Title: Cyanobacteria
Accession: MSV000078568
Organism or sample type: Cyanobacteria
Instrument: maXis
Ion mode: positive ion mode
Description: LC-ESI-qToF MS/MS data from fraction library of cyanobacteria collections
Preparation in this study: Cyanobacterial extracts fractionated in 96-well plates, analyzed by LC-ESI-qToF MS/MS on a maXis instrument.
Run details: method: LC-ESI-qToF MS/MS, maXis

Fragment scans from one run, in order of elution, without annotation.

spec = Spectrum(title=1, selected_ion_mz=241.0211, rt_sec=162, mz_values=np.array([101.9473, 150.9482, 151.1035, 162.9716, 165.0427, 167.0960, 179.1437, 179.9677, 180.9834, 205.1241, 208.9355, 215.9261, 238.9767, 239.0813]), intensity_values=np.array([58, 112, 45, 999, 65, 62, 55, 78, 290, 55, 54, 64, 58, 47]))

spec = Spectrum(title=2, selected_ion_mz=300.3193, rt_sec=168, mz_values=np.array([88.0649, 134.9832, 140.1422, 161.9913, 162.9700, 171.1216, 209.1476, 218.9636, 227.1853, 232.8812, 253.0251, 257.2505, 263.7345, 291.7675]), intensity_values=np.array([427, 395, 999, 443, 596, 484, 854, 435, 443, 403, 403, 612, 411, 411]))

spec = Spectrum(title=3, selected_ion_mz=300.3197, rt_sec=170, mz_values=np.array([140.1403, 145.9833, 179.0027, 179.9599, 184.0761, 197.9714, 209.1578, 221.1198, 230.9841, 240.9859, 247.9168, 263.7326, 264.2306, 295.9232]), intensity_values=np.array([649, 408, 466, 999, 416, 475, 541, 433, 408, 583, 425, 483, 433, 441]))

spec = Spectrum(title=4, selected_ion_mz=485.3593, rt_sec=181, mz_values=np.array([176.8945, 252.1492, 270.0070, 306.1367, 337.2439, 368.8769, 412.2879, 413.2645, 419.7163, 437.3405, 448.3595, 455.3484, 466.3183, 470.2906]), intensity_values=np.array([494, 631, 515, 463, 641, 494, 494, 999, 484, 589, 473, 558, 683, 799]))

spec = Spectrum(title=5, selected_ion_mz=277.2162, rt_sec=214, mz_values=np.array([170.0158, 181.0776, 182.9356, 188.0832, 194.9354, 196.0345, 197.1473, 198.9966, 213.9179, 220.0253, 233.9852, 241.0056, 243.0274, 258.8138]), intensity_values=np.array([416, 416, 424, 416, 416, 441, 999, 449, 483, 424, 508, 466, 458, 449]))

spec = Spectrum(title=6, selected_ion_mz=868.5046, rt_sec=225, mz_values=np.array([373.1210, 379.8596, 401.3220, 438.2001, 450.4233, 453.1678, 454.1715, 455.1744, 456.1736, 518.8392, 590.7207, 656.2257, 694.6898, 741.3906]), intensity_values=np.array([69, 63, 58, 61, 63, 999, 471, 265, 58, 63, 74, 61, 77, 58]))

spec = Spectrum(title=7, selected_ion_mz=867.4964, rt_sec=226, mz_values=np.array([215.8356, 295.7553, 316.1064, 320.1602, 390.8217, 437.1885, 438.2111, 439.1991, 453.1664, 453.3682, 454.1644, 455.1678, 456.1697, 713.6966]), intensity_values=np.array([45, 57, 47, 43, 42, 109, 46, 43, 999, 45, 282, 120, 106, 44]))

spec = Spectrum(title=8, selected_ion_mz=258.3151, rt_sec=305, mz_values=np.array([101.9495, 134.9511, 149.0582, 179.9609, 191.9379, 197.9729, 198.9857, 204.9364, 205.0932, 218.9376, 219.1125, 252.9440, 256.2603, 256.2959]), intensity_values=np.array([999, 624, 712, 774, 674, 999, 762, 699, 624, 912, 849, 637, 937, 699]))

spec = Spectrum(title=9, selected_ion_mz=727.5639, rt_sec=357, mz_values=np.array([135.0502, 301.0979, 439.2071, 474.9594, 494.7845, 546.6882, 548.9474, 582.8231, 595.7710, 606.2415, 635.8092, 644.2378, 655.8119, 661.1744]), intensity_values=np.array([789, 725, 822, 774, 758, 838, 854, 870, 999, 854, 741, 967, 822, 806]))

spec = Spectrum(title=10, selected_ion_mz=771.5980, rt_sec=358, mz_values=np.array([101.0049, 265.1302, 491.7209, 498.3009, 552.5388, 581.8621, 603.4364, 620.8477, 630.7771, 642.6975, 709.7877, 716.1701, 725.2371, 747.0628]), intensity_values=np.array([999, 799, 726, 926, 745, 926, 872, 745, 890, 817, 763, 890, 908, 945]))

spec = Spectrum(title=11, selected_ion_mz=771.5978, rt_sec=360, mz_values=np.array([312.0043, 379.2193, 480.2570, 492.7633, 538.7921, 597.7692, 598.7574, 627.7402, 643.2531, 654.1768, 668.9604, 672.2847, 689.3068, 724.7606]), intensity_values=np.array([781, 734, 796, 796, 702, 968, 749, 843, 999, 765, 734, 999, 827, 734]))

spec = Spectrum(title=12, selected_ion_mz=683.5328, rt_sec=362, mz_values=np.array([355.8529, 379.1812, 394.2091, 488.8048, 523.1595, 551.1375, 573.4162, 589.7586, 592.8947, 597.3329, 613.3244, 627.8112, 636.8495, 649.0316]), intensity_values=np.array([532, 571, 584, 532, 584, 636, 597, 610, 558, 999, 700, 584, 545, 700]))
